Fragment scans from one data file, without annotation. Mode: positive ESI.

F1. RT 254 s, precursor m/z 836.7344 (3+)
197.1281 100
186.1247 98
173.1281 98
235.1184 92
186.0870 85
231.1249 68
201.1247 61
195.0883 60
240.1347 59
237.1353 59
285.1313 55
249.0992 48
254.1504 47
324.1468 46
342.1525 43
221.1049 38
207.1238 36
226.1203 36
225.0970 34
209.1428 33
273.1215 33
257.1363 33
284.1240 33
274.1257 32
267.1077 31
218.1140 29
255.1100 29
358.1708 29
373.1877 28
426.2111 27
227.1030 26
444.2285 26
272.1225 26
266.1228 26
269.1260 25
195.1117 25

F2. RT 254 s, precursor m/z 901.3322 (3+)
355.0643 100
235.1176 81
186.1248 76
261.0189 76
197.1285 74
231.1250 53
186.0873 52
195.0884 46
201.1220 43
240.1350 42
324.1455 38
237.1315 38
266.1230 37
301.0330 35
254.1505 35
226.1193 34
249.0990 33
225.0971 32
274.1238 31
366.1402 31
217.1083 29
284.1241 29
195.1118 28
285.1344 28
444.2299 27
257.1386 26
207.1228 25
283.1395 24
270.1099 23
267.1090 22
255.1101 22
260.1437 21
221.1050 21
212.1401 21
273.1181 21
222.1250 20

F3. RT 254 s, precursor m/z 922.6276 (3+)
226.1193 100
240.1351 96
301.0218 80
201.1220 78
235.1178 73
197.1285 73
254.1505 72
226.1558 69
199.1072 67
195.1118 66
227.1007 63
231.1250 61
217.1323 54
201.0883 54
285.1345 48
222.1250 48
284.1241 47
237.1355 47
213.0853 46
215.1369 44
212.1401 42
1147.6434 41
203.1023 39
209.1406 39
244.0901 39
195.0914 38
199.0710 36
1159.5042 36
603.2967 36
225.0971 35
209.0919 35
241.0806 35
608.2745 35
238.0870 34
212.1036 34
637.2954 33

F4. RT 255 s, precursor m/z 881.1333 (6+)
444.2278 100
426.2131 79
756.3967 75
756.1331 74
745.3770 74
373.1883 71
543.2984 65
858.4576 64
608.3250 57
608.8229 50
520.2505 45
646.3020 44
1220.5476 43
797.3853 43
755.8870 43
501.2990 41
731.3775 40
706.8729 40
796.3614 39
747.3704 38
707.3580 38
528.2823 38
700.3679 38
813.4126 37
471.2582 37
1286.6937 37
924.4258 36
396.1687 36
823.3843 35
372.1844 35
1221.5764 35
365.1882 34
941.4677 34
746.3852 34
479.2144 33
756.8839 32

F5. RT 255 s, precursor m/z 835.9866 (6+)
444.2274 100
358.1715 76
745.3746 65
426.2124 64
608.3087 60
373.1878 60
756.3798 56
543.3002 53
858.4579 53
520.2466 48
501.2849 46
1286.6239 43
1220.5120 42
700.3643 41
471.2556 40
755.8929 40
372.1846 40
797.3862 39
993.4912 38
924.4244 38
941.4609 38
673.3267 38
747.3679 38
813.4031 37
366.1336 36
646.2983 36
608.8199 35
396.1710 34
535.2218 34
796.3609 34
601.3051 34
528.2787 33
731.3564 33
830.4802 32
823.3688 32
343.1617 32

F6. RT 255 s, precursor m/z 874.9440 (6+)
362.1715 100
811.3937 68
893.4560 60
883.4494 59
897.4544 59
4171.9775 59
461.2373 54
590.2764 53
373.1898 52
755.8622 51
372.1857 51
1107.5328 48
528.2772 48
552.2798 46
520.2493 46
855.4375 44
740.3553 42
799.3956 39
799.8812 38
444.2299 38
359.1788 38

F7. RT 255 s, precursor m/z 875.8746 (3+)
186.1222 100
235.1194 91
197.1285 80
240.1350 68
231.1250 63
226.1193 56
186.0869 54
227.1044 53
183.1491 52
226.1558 49
215.1403 49
237.1354 48
285.1345 48
201.1220 45
301.0218 44
225.1007 44
195.1118 43
267.1090 41
213.0853 40
209.1406 40
254.1505 39
221.1050 39
195.0884 37
212.1401 36
227.0677 36
231.0986 35
249.0990 34
257.1386 34
185.0908 33
218.1145 33
284.1241 31
301.1508 30
183.1118 30
238.0830 29
344.1602 29
222.1250 28

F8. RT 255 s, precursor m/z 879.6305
444.2299 100
543.2928 81
745.3979 75
426.2125 69
700.3587 55
608.3067 55
858.4536 52
646.3016 51
695.3518 51
796.3954 48
756.3979 43
813.4320 43
579.2861 42
501.2934 42
866.4199 40
756.1299 40
533.2653 40
791.4008 39
727.3801 39
868.4219 39
731.3768 38
679.3167 38
747.3461 37
693.3484 37
520.2493 36
749.4120 36
707.3547 36
822.3965 35
496.2354 34

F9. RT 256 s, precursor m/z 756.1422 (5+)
444.2304 100
285.1344 79
373.1904 76
260.1431 74
426.2108 72
342.1522 69
274.1238 66
358.1725 61
273.1181 55
324.1456 55
608.3067 52
601.2973 51
543.2928 51
283.1396 51
520.2493 50
858.4535 49
267.1090 46
700.3587 44
745.3761 44
272.1227 44
269.1214 43
528.2771 43
1286.6176 42
301.1508 42
747.3680 42
823.3594 40
396.1628 38
608.8063 38
1220.5598 36
295.1384 36
266.1230 36
471.2552 36
813.4070 36
1163.5413 35
882.4635 35
646.3016 35

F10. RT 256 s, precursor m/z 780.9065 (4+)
301.0386 100
260.1438 68
373.1898 65
444.2299 59
274.1239 51
227.1044 46
426.2220 45
226.1558 40
285.1345 36
240.1351 33
614.3590 32
492.2603 32
257.1386 31
260.1078 30
1143.5642 30
242.1854 29
946.0090 28
281.1250 28
255.0664 24
253.2353 24
284.1241 24
606.5389 23

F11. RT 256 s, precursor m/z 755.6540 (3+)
173.1281 100
169.1343 86
235.1181 82
186.1247 78
197.1286 71
186.0872 68
240.1346 59
231.1250 56
201.1220 54
444.2286 51
171.1136 49
260.1429 48
285.1328 47
237.1366 46
195.0884 39
274.1246 39
169.0969 39
166.0627 39
169.0607 37
209.1422 37
254.1504 37
324.1455 36
226.1193 34
227.1044 33
159.0772 33
373.1897 32
257.1385 31
426.2124 31
225.0971 31
342.1539 31
195.1118 30
396.1627 29
249.0989 29
221.1050 29
183.1490 28
255.1100 28

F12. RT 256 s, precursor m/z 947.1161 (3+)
197.1283 100
240.1351 77
235.1178 74
301.0330 63
201.1220 59
195.1148 50
231.1250 47
226.1193 46
227.1008 43
285.1345 41
209.1406 39
254.1505 37
213.0853 37
324.1456 35
249.0990 34
255.1101 33
237.1315 33
199.1072 28
267.1090 28
212.1036 27
273.1181 27
209.0952 26
195.0884 26
296.1972 26
358.1725 25
252.1314 25
274.1238 25
225.0971 24
207.1260 24
244.1270 23
342.1540 22
769.4041 21
201.0853 21
637.3127 21
217.1083 21
324.9804 20

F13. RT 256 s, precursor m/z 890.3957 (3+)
388.1021 100
501.1851 79
231.0614 79
572.2098 66
240.1360 60
186.1250 57
235.1180 56
197.1288 48
473.1898 48
186.0869 46
1023.4587 45
273.0696 43
924.3968 42
264.1394 41
643.2609 41
227.1044 41
201.1251 40
195.0884 36
226.1193 35
254.1505 29
249.0990 29
231.1250 28
195.1118 28
1136.5393 26
1207.5723 26
185.1638 25
199.1072 25
284.1241 25
183.1491 25
301.0218 24
203.0650 24
825.3157 23
226.1558 22
285.1344 22
187.0718 21
502.1862 21

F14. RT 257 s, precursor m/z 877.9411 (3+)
197.1276 100
186.0869 95
301.0386 91
240.1350 85
201.1251 83
186.1250 75
235.1178 71
226.1193 70
183.1491 68
195.1148 58
226.1558 52
213.0853 52
284.1241 51
227.1044 51
274.1238 49
373.1898 48
260.1393 47
285.1345 47
237.1354 46
257.1386 44
426.2125 44
273.1181 44
221.1050 40
185.0908 39
231.1250 38
200.1032 38
254.1505 38
212.1003 38
301.1508 35
187.0718 35
296.1972 34
199.1072 34
342.1540 34
181.0963 33
218.1145 32
201.0853 31

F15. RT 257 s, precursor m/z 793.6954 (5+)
444.2277 100
358.1719 76
285.1319 72
608.3085 68
273.1222 65
858.4632 63
426.2129 62
342.1515 60
274.1263 59
745.3974 58
373.1873 53
324.1454 52
700.3608 51
813.4109 51
272.1273 48
543.2994 48
283.1394 46
284.1291 46
1220.5468 45
646.2953 44
520.2469 43
301.1506 42
1286.6273 42
796.3659 41
673.3344 41
608.8228 40
528.2757 40
797.3849 38
471.2548 37
372.1835 37
396.1653 37
707.3574 36
694.3280 36
1221.5206 34
823.3753 34
924.4238 33

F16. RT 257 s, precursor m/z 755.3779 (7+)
444.2273 100
373.1891 67
426.2125 51
543.2928 44
858.4536 43
608.3067 41
745.3761 39
646.3192 38
601.2973 37
366.1402 36
813.4070 36
1221.5217 33
700.3587 30
796.3713 30
520.2493 29
608.8224 27
1086.5485 27
713.3707 26
731.3767 26
386.2052 25
942.4582 25
727.3801 25
859.4534 24
583.2880 24
382.2115 24
764.3658 24
924.4271 24
823.3847 24
1220.5140 23
1163.5413 23
1259.6040 23
1045.4951 23
550.2789 23
698.3336 23
372.1857 23
814.4041 23

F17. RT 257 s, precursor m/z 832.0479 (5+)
301.0274 100
355.0710 69
1208.9702 43
799.3957 39
1015.2834 39
520.2493 38
753.3921 36
958.4688 36
854.9274 35
485.2774 35
655.3199 34
444.2299 34
377.9007 33

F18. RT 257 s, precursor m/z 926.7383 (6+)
1052.4978 100
883.4212 97
805.3734 93
1126.0419 88
695.3322 87
3893.4224 87
1036.4814 85
866.4473 81
4546.3164 81
1053.9656 79
667.3323 74
1128.5610 73
666.3156 72
446.2470 68
423.1965 67
497.0434 63
420.5918 61

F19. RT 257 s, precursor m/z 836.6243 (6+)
358.1723 100
444.2278 78
373.1905 69
797.3748 58
426.2111 58
745.3779 57
520.2501 57
1107.5316 54
700.3585 53
608.3071 53
924.4268 50
858.4533 50
796.3952 49
1220.5137 49
813.4069 49
601.2972 48
673.3312 46
501.2812 46
756.3753 43
543.2927 43
366.1401 43
1286.6172 42
343.1617 41
761.3798 40
941.4648 40
354.1748 40
559.2842 39
683.3448 39
372.1856 38
471.2551 37
823.3845 37
365.1868 37
756.1298 36
583.2878 36
1259.6517 36
694.3292 35

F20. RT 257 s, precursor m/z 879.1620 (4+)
254.1505 100
285.1345 87
301.0218 82
342.1540 71
255.1101 67
745.3762 61
268.1289 60
483.2183 59
805.3979 55
444.2299 55
396.1713 52
925.4841 50
249.0990 49
283.1396 48
1107.4933 48
882.4636 47
260.1438 47
301.0555 46
283.1805 46
267.1091 46
899.3912 45
358.1725 45
905.4736 45
602.3117 44
1092.5714 44
273.1181 43
774.3768 43
859.4806 43
646.3016 43
535.2272 43
266.1230 42
796.3714 42
1777.8037 42
747.3681 42
398.2108 41
274.1288 41

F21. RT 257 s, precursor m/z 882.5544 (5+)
444.2284 100
324.1462 81
358.1721 79
342.1512 75
426.2129 70
745.3765 65
373.1879 65
608.3091 64
858.4608 61
756.3993 60
543.2997 57
797.3834 51
707.3577 48
796.3693 45
520.2473 42
608.8230 40
747.3724 39
1220.5537 39
372.1842 38
756.8873 38
756.1362 37
813.4056 36
646.3005 36
501.2988 35
731.6295 34
731.3800 34
924.4276 34
396.1703 34
535.2230 34
471.2593 34
823.3753 34
302.1567 33
673.3307 33
1286.6680 33
746.3876 33
337.1891 33

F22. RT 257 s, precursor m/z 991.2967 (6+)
444.2278 100
756.1300 96
756.3969 70
426.2133 65
755.8939 54
780.8933 52
543.2982 50
781.1572 48
745.3752 43
731.3805 43
942.4624 42
756.6428 42
731.6285 41
501.2973 38
858.4642 37
707.3552 36
646.2988 35
694.3251 33
781.4154 33
756.8866 32
706.3441 30
823.3835 29
780.6603 29
796.3987 29
749.1608 28
731.8650 28
731.1216 28
550.2925 28
813.4067 27
1240.6245 27
723.3532 27
724.3567 26
580.3049 26
748.8834 26
993.4500 26
608.3064 26

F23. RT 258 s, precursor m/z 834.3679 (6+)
444.2290 100
358.1715 73
342.1520 69
543.2967 66
608.3097 65
756.3810 63
745.3772 60
426.2130 60
373.1885 59
858.4604 56
646.2998 52
796.3646 48
1286.6240 46
520.2500 45
673.3286 39
471.2572 37
941.4656 37
924.4174 36
797.3887 36
707.3529 36
813.4106 35
396.1588 34
632.3312 33
785.4066 33
1220.5388 33
528.2786 33
755.8882 32
823.3796 32
756.6455 32
501.3016 31
882.4396 31
747.3690 31
1287.6810 31
372.1809 31
556.2751 31
608.8081 31

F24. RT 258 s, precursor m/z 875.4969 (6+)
1285.6274 100
823.3848 85
815.4281 80
978.4623 71
953.4871 71
362.1715 67
755.8845 66
787.4246 64
2884.1604 63
682.3298 63
1062.7625 61
858.4536 58
877.4199 58
797.3856 58
885.4542 56
703.1126 55
814.0052 55
814.3793 54
426.2220 54
939.4528 54
481.2176 52
384.1521 51
817.3813 50

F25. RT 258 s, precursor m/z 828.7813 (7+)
755.0598 100
5751.0679 98
1390.3419 93
590.9698 83
591.0932 78
431.4654 75

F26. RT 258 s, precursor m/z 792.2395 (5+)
444.2281 100
426.2125 73
358.1724 72
608.3080 67
285.1311 64
342.1521 59
273.1225 58
274.1263 52
324.1469 51
284.1180 49
312.1337 49
373.1877 49
543.2993 47
858.4633 47
745.3868 46
443.2322 44
283.1395 44
330.1479 43
520.2468 42
471.2552 42
700.3586 42
272.1274 37
813.4069 37
601.2972 37
295.1438 36
755.8843 35
357.2137 35
337.1877 35
924.4268 34
646.3190 34
1106.5045 34
797.3854 34
731.3766 34
882.4352 33
1107.5325 33
501.2933 32

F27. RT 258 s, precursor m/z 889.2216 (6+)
572.2109 100
388.1025 81
501.1850 71
1023.4589 59
473.1831 43
924.3668 42
643.2610 39
1067.5391 38
1024.4437 37
1334.9541 37
1136.5394 36
550.2928 32
573.2274 30
1220.5599 30
925.3934 29
1207.5725 29
608.3068 28
966.4823 27
1453.1660 27
1121.2302 27
1018.4860 26
1276.6193 26
593.2744 26
471.2553 25
1251.6278 25
825.3158 25
426.2031 25
708.3656 24
1158.5724 24
908.4350 24
793.3642 22
444.2299 22
694.3295 22
452.1955 22
761.3575 21
608.8063 21

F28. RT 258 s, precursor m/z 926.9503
601.2974 100
828.4298 100
748.3781 95
774.4000 90
479.2180 86
621.2994 84
726.8329 83

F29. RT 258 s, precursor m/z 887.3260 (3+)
240.1350 100
226.1192 64
186.1224 60
227.1000 52
235.1179 47
199.1067 45
197.1290 41
186.0862 41
226.1561 33
231.1250 29
311.1718 29
187.0718 29
195.1118 28
201.1208 27
258.1063 26
284.1241 24
297.1571 24
254.1113 24
201.0853 23
254.1505 23
241.0806 22
209.0919 22
249.0990 21
337.1877 20
195.0884 20
240.0991 19
342.1539 19
355.1643 19
272.1226 19
237.1354 19
283.1395 19
252.1357 19
225.0971 19
216.1362 18
198.1246 18
210.1246 18

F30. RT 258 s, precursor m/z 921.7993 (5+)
1130.5580 100
1650.7444 92
2622.4297 86
3905.7087 86
1058.4982 82
323.2141 78
813.3823 72
417.6901 70
516.2472 60

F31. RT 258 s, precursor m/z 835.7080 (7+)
444.2272 100
426.2208 61
745.3748 60
858.4573 55
608.3226 53
543.2990 50
796.3625 43
700.3631 42
756.3973 39
924.4247 39
608.8213 39
813.4066 38
797.3859 38
1220.5612 37
1286.6689 37
520.2583 37
731.3777 37
471.2571 36
646.2968 36
707.3502 36
528.2770 35
673.3284 33
823.3694 33
756.1540 31
755.8860 30
694.3246 30
859.4660 29
747.3679 29
501.3016 29
942.4645 28
632.3307 28
533.2658 27
1258.6465 27
614.3868 27
1163.5480 27
601.3065 27

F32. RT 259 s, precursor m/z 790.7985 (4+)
301.0218 100
226.1157 56
301.0611 51
226.1559 49
235.1178 41
240.1351 40
785.5540 40
329.5435 34

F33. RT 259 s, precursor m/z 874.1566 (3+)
235.1176 100
186.1247 96
231.1250 75
301.0330 73
240.1350 70
201.1251 65
197.1285 59
186.0869 58
226.1193 58
324.1455 50
237.1354 46
183.1491 45
254.1505 44
362.1715 42
225.1007 41
388.0942 39
195.1118 38
195.0914 38
231.0986 38
226.1558 38
249.0948 36
283.1395 36
209.1406 35
266.1509 35
227.1044 35
274.1238 35
183.1145 35
272.1275 34
267.1090 32
199.1072 32
213.0886 32
284.1241 32
501.1849 30
227.0677 30
251.1501 30
212.1036 30

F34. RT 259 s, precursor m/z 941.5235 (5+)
342.1538 100
324.1456 85
444.2299 54
341.1101 49
823.3594 44
1083.5558 42
343.1617 42
601.2974 41
426.2125 39
354.1749 38
1286.6177 37
1119.5393 36
936.4615 36
1039.4969 35
664.2892 35
611.2648 34
1207.1221 34
335.1828 34
993.4505 33
924.4573 33
1194.5695 33
994.4597 33
1197.5891 33
372.1857 32
1264.6100 32
366.1402 32
1163.5414 31
1220.5598 31
1050.6309 31
1191.6055 30
1203.5731 30
373.1898 29
865.4351 29
995.5042 29
628.2903 28
893.4273 27

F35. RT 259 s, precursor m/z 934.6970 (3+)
197.1277 100
235.1173 98
231.1248 71
195.0883 61
240.1343 59
237.1361 58
324.1453 53
254.1503 50
201.1245 49
285.1307 48
249.0982 45
274.1256 45
342.1509 41
225.1014 38
267.1063 38
273.1212 37
218.1142 37
209.1421 36
207.1262 35
226.1187 35
444.2273 33
221.1056 33
266.1238 32
195.1146 32
284.1198 31
255.1095 31
257.1355 31
260.1425 29
272.1273 29
373.1880 29
231.0984 28
217.1081 28
283.1393 27
426.2133 27
227.1021 24
222.1245 24

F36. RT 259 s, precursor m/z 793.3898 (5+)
444.2294 100
426.2120 76
342.1538 67
608.3228 66
285.1303 66
358.1711 65
373.1872 62
324.1460 61
858.4677 60
543.2981 59
745.3756 58
273.1179 56
283.1394 54
274.1270 53
284.1216 52
756.4020 46
1286.6349 45
796.3682 44
501.2972 43
520.2595 43
700.3627 43
272.1274 43
755.8841 43
924.4164 43
471.2557 41
301.1507 40
797.3888 40
813.3990 39
707.3542 38
608.8229 38
673.3283 38
295.1437 37
882.4487 37
1163.5465 37
859.4531 35
354.1747 34

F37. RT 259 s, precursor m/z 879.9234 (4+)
254.1505 100
426.2125 97
324.1456 93
274.1239 89
444.2299 88
342.1540 86
249.0990 81
285.1345 79
358.1725 74
260.1438 73
883.4493 68
267.1090 67
273.1181 66
373.1898 66
301.0330 66
272.1227 64
283.1396 62
257.1386 59
745.3761 59
266.1230 57
255.1101 56
520.2493 56
337.1877 54
479.2180 54
858.4536 53
543.3064 51
295.1384 50
255.1451 50
284.1241 49
1220.5140 48
269.1262 48
302.1575 47
1221.5675 45
396.1628 44
926.4519 43
281.1250 42

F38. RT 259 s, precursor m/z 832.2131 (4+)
240.1351 100
235.1178 92
301.0498 91
355.0710 86
273.1181 62
237.1355 54
254.1462 50
396.1629 49
342.1540 49
267.1091 49
1289.0984 49
231.1251 47
471.2663 47
823.3848 45
925.4539 44
842.4532 42
253.3911 42
297.1572 42
1162.8600 42
795.4313 41
1330.6188 41
723.3536 40
286.3062 39
249.0990 39
718.3878 39
714.3126 38
239.1514 37
720.3140 36
247.5908 35
228.1700 35

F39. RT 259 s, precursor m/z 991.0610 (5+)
444.2281 100
756.3980 97
756.1336 75
426.2126 71
342.1510 65
373.1882 61
745.3742 59
781.1531 58
731.3716 57
755.8899 56
780.8984 52
781.4084 47
543.2954 47
858.4576 44
707.3563 44
756.6439 41
731.6249 41
749.1480 38
646.3152 37
731.1223 37
358.1703 36
749.3983 35
694.3220 35
1220.5508 33
445.2349 33
756.8891 32
501.2972 32
706.8707 32
942.4678 32
632.3331 31
608.3065 30
993.4501 29
796.3951 29
528.2769 28
365.1868 28
556.2861 28

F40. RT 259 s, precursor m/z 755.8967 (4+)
235.1173 100
240.1343 77
285.1319 75
444.2266 75
231.1250 66
254.1505 63
237.1373 59
373.1891 52
274.1252 52
249.0990 51
324.1455 46
257.1386 45
225.0971 43
260.1437 43
273.1181 41
358.1724 40
520.2492 40
745.3979 39
227.1007 39
221.1050 37
426.2125 36
226.1193 36
239.1514 35
284.1292 35
272.1275 34
267.1090 34
342.1540 33
747.3680 32
266.1230 31
301.0442 31
1220.5139 31
209.1406 31
218.1145 31
707.1124 31
228.1367 30
231.0986 30

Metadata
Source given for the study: Rattus norvegicus
MS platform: Thermo Q Exactive HF-X Orbitrap
Sample: method: positive ion mode, reversed phase HSS T3; material: Rat H9C2 cell line; chromatography: Reversed phase; ACQUITY UPLC HSS T3 (100 x 2.1mm,1.8um)
Project: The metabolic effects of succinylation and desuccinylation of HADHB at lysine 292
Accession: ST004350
